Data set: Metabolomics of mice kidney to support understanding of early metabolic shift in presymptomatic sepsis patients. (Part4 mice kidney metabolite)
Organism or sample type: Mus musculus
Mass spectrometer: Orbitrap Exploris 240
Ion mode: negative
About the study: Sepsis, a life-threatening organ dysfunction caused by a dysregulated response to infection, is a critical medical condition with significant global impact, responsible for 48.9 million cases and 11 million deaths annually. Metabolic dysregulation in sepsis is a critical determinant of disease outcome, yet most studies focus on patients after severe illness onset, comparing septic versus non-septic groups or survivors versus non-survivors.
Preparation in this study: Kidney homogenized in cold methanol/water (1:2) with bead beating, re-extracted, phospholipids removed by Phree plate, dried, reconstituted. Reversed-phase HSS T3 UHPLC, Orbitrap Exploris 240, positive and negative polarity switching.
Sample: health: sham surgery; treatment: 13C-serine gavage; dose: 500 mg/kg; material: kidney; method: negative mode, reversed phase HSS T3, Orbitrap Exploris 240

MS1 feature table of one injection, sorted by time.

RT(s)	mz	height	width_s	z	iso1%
665	393.894	4.8e4	58	-	-
666	452.923	5.1e4	86	-	-
667	220.896	4.7e4	98	-	-
667	223.901	1.2e5	20	-	-
668	654.806	4.8e4	68	-	-
668	544.818	4.3e4	48	-	-
670	325.833	4.8e4	41	-	-
670	136.984	4.3e4	25	-	-
673	121.923	4.6e4	18	-	-
674	119.908	3.0e5	7	-	-
674	123.902	2.2e5	141	-	-
676	462.878	8.0e4	82	-	-
676	141.936	4.5e4	14	-	-
676	191.932	4.4e4	17	-	-
677	223.901	1.1e5	6	-	-
678	256.867	4.9e4	323	-	-
679	205.014	4.4e4	145	-	-
679	175.961	4.3e4	4	-	-
680	507.876	4.5e4	96	-	-
680	133.904	4.4e4	203	-	-
681	210.884	5.4e4	164	-	-
682	622.761	4.8e4	99	-	-
684	223.951	4.3e4	56	-	-
690	209.919	4.2e4	9	-	-
693	175.962	6.5e4	46	-	-
693	328.890	4.3e4	132	-	-
695	223.901	1.3e5	24	-	-
697	225.799	9.5e4	8	-	-
697	285.853	5.1e4	84	-	-
697	171.932	4.5e4	33	-	-
699	219.951	1.2e5	49	-	-
699	110.976	4.3e4	95	-	-
700	102.949	3.3e5	165	-	-
700	98.907	4.4e4	103	-	-
701	339.233	4.9e4	4	-	-
702	462.878	7.8e4	15	-	-
703	624.754	4.2e4	140	-	-
704	223.902	1.1e5	6	-	-
705	680.057	8.8e4	5	1	53
705	673.742	4.4e4	101	-	-
706	116.921	4.3e4	80	-	-
707	670.029	7.6e4	5	1	40
707	117.929	4.5e4	11	-	-
707	414.851	4.2e4	43	-	-
709	151.884	4.7e4	3	-	-
712	219.951	1.2e5	17	-	-
712	349.867	4.2e4	45	-	-
713	115.903	4.4e4	26	-	-
713	124.891	4.4e4	90	-	-
714	413.195	4.4e4	49	-	-
715	604.792	5.0e4	41	-	-
715	418.846	4.5e4	50	-	-
716	162.934	4.5e4	24	-	-
719	223.901	1.3e5	15	-	-
719	527.807	4.4e4	13	-	-
723	356.130	8.2e4	5	-	-
725	182.902	4.4e4	57	-	-
726	115.921	3.3e5	78	-	-
726	230.869	4.3e4	42	-	-
726	187.904	4.3e4	5	-	-
728	219.951	1.2e5	24	-	-
729	297.925	4.2e4	27	-	-
730	260.902	4.8e4	260	-	-
736	312.836	1.4e5	7	-	-
736	99.962	5.4e4	22	-	-
736	527.808	5.1e4	63	-	-
736	158.901	4.5e4	11	-	-
738	159.947	4.2e4	14	-	-
738	212.921	5.3e4	27	-	-
738	418.846	4.5e4	41	-	-
739	350.858	4.7e4	112	-	-
739	157.863	4.5e4	5	-	-
739	507.876	4.4e4	28	-	-
744	487.170	5.0e4	5	-	-
744	454.135	7.9e4	9	-	-
744	597.790	4.2e4	26	-	-
745	464.164	1.2e5	6	-	-
745	456.132	5.4e4	6	-	-
746	474.192	9.2e4	8	-	-
746	175.962	7.6e4	6	-	-
746	191.932	4.6e4	23	-	-
746	115.921	3.3e5	18	-	-
746	355.158	4.3e4	11	-	-
748	686.752	6.0e4	14	-	-
749	524.775	4.4e4	9	-	-
750	471.837	5.9e4	69	-	-
752	251.938	4.3e4	12	-	-
752	325.833	4.2e4	4	-	-
753	146.884	4.9e4	66	-	-
757	115.921	3.0e5	16	-	-
757	102.932	1.2e5	7	-	-
757	99.962	4.2e4	16	-	-
757	219.833	4.2e4	22	-	-
758	309.857	4.6e4	60	-	-
759	219.951	1.2e5	51	-	-
759	205.014	4.9e4	80	-	-
759	372.901	4.4e4	23	-	-
761	160.893	4.4e4	207	-	-
763	135.895	4.9e4	185	-	-
765	227.901	4.9e4	292	-	-
766	223.951	4.8e4	74	-	-
766	500.784	4.3e4	21	-	-
767	230.869	6.0e4	14	-	-
767	159.947	4.2e4	15	-	-
768	312.851	4.5e4	18	-	-
769	223.901	1.3e5	47	-	-
770	257.920	4.5e4	73	-	-
771	271.893	4.5e4	32	-	-
771	98.907	4.4e4	23	-	-
771	186.853	5.0e4	157	-	-
772	500.784	4.7e4	11	-	-
774	146.884	4.7e4	7	-	-
774	92.920	4.3e4	86	-	-
776	116.921	4.3e4	23	-	-
776	115.903	4.2e4	5	-	-
778	263.866	5.4e4	4	-	-
778	294.869	4.8e4	122	-	-
778	302.874	4.7e4	64	-	-
778	98.907	4.2e4	117	-	-
780	536.166	9.1e4	9	-	-
780	492.109	7.8e4	6	-	-
780	526.137	6.0e4	7	-	-
780	542.180	5.8e4	6	-	-
781	474.192	2.0e5	7	1	33
781	458.129	5.9e4	6	-	-
781	532.151	4.6e4	7	-	-
781	402.867	4.2e4	125	-	-
782	477.141	2.2e5	6	1	31
782	487.170	1.1e5	6	-	-
782	766.054	9.2e4	6	1	38
782	429.266	8.0e4	5	-	-
782	490.112	7.8e4	6	-	-
783	110.976	4.6e4	103	-	-
784	159.947	4.3e4	13	-	-
787	550.799	4.4e4	109	-	-
789	462.878	6.3e4	7	-	-
790	478.777	4.8e4	27	-	-
790	372.901	4.2e4	34	-	-
794	212.882	4.2e4	70	-	-
795	673.742	4.6e4	132	-	-
795	747.692	4.2e4	59	-	-
796	219.951	1.2e5	27	-	-
796	223.902	1.2e5	32	-	-
796	298.857	4.3e4	4	-	-
796	220.896	4.6e4	48	-	-
796	146.884	4.3e4	41	-	-
797	209.919	4.5e4	4	-	-
798	462.878	6.6e4	11	-	-
798	312.172	4.3e4	88	-	-
799	162.934	4.7e4	159	-	-
799	507.876	4.3e4	41	-	-
801	230.869	4.3e4	38	-	-
802	349.867	4.5e4	31	-	-
803	417.849	4.3e4	5	-	-
804	597.790	4.2e4	50	-	-
806	223.901	9.8e4	5	-	-
807	119.908	3.5e5	7	-	-
807	115.903	4.4e4	67	-	-
807	294.880	4.2e4	37	-	-
807	99.962	4.2e4	63	-	-
807	463.890	4.3e4	11	-	-
808	133.904	4.2e4	57	-	-
811	738.767	4.8e4	9	-	-
813	121.923	4.9e4	89	-	-
813	305.870	4.2e4	14	-	-
815	426.829	4.3e4	82	-	-
815	182.902	4.6e4	18	-	-
815	598.854	4.3e4	45	-	-
817	312.851	4.4e4	28	-	-
818	527.807	5.0e4	39	-	-
818	230.905	4.3e4	9	-	-
820	463.890	4.3e4	11	-	-
821	462.878	6.3e4	39	-	-
821	175.961	4.2e4	7	-	-
826	116.921	4.8e4	21	-	-
826	322.889	4.7e4	20	-	-
826	413.195	4.7e4	16	-	-
828	223.901	1.3e5	22	-	-
829	519.778	4.3e4	33	-	-
830	365.884	5.2e4	47	-	-
830	489.827	4.3e4	32	-	-
832	266.896	4.5e4	43	-	-
832	121.913	4.8e4	13	-	-
836	223.902	1.1e5	27	-	-
836	414.851	4.8e4	41	-	-
836	425.170	4.5e4	7	-	-
836	159.947	5.3e4	32	-	-
838	219.951	1.1e5	30	-	-
838	527.808	5.0e4	30	-	-
840	212.921	5.5e4	47	-	-
840	622.760	4.8e4	41	-	-
841	175.962	6.0e4	37	-	-
841	231.871	4.2e4	5	-	-
843	554.719	4.4e4	79	-	-
844	262.858	4.5e4	30	-	-
844	654.806	4.3e4	32	-	-
846	171.932	4.4e4	5	-	-
848	418.846	4.2e4	37	-	-
849	195.874	5.0e4	187	-	-
849	136.984	4.6e4	118	-	-
854	624.755	4.4e4	52	-	-
855	302.874	4.3e4	22	-	-
856	158.901	5.2e4	9	-	-
856	313.837	4.5e4	7	-	-
856	219.833	4.4e4	7	-	-
857	116.921	5.6e4	6	-	-
857	223.902	1.2e5	24	-	-
862	350.858	4.6e4	48	-	-
863	265.148	4.2e4	12	-	-
864	480.180	5.2e4	13	-	-
865	460.213	1.7e5	13	1	32
865	557.871	4.4e4	20	-	-
865	188.888	4.4e4	62	-	-
866	383.190	3.3e5	9	1	39
866	450.184	1.2e5	13	1	32
866	473.190	6.7e4	13	-	-
866	182.902	4.3e4	7	-	-
867	402.163	2.4e5	11	1	28
867	428.187	9.9e4	10	-	-
867	410.198	9.1e4	11	-	-
867	498.138	6.1e4	9	-	-
867	355.158	6.0e4	12	-	-
867	219.833	4.3e4	16	-	-
867	474.192	3.2e5	14	-	-
867	304.909	6.3e4	25	-	-
867	712.458	5.7e4	12	-	-
867	465.166	5.4e4	12	-	-
868	440.155	7.6e4	13	-	-
868	487.170	7.4e4	11	-	-
868	466.161	6.6e4	11	-	-
868	633.166	5.5e4	12	-	-
868	503.156	5.2e4	13	-	-
868	452.181	4.3e4	13	-	-
869	444.106	9.0e4	12	-	-
869	470.198	8.0e4	8	1	44
869	501.155	4.4e4	11	-	-
869	464.164	2.1e5	14	-	-
869	454.135	1.3e5	15	1	34
869	446.103	7.5e4	14	-	-
869	445.239	5.2e4	13	-	-
870	404.161	5.8e4	13	-	-
870	203.074	4.5e4	16	-	-
871	486.787	5.1e4	65	-	-
871	475.195	8.3e4	14	-	-
873	121.913	4.8e4	33	-	-
874	686.752	5.0e4	30	-	-
875	462.878	7.3e4	9	-	-
877	198.864	4.5e4	11	-	-
878	223.902	1.3e5	12	-	-
886	201.859	1.1e5	7	-	-
886	115.903	5.6e4	17	-	-
886	313.837	4.2e4	12	-	-
886	201.957	4.2e4	7	-	-
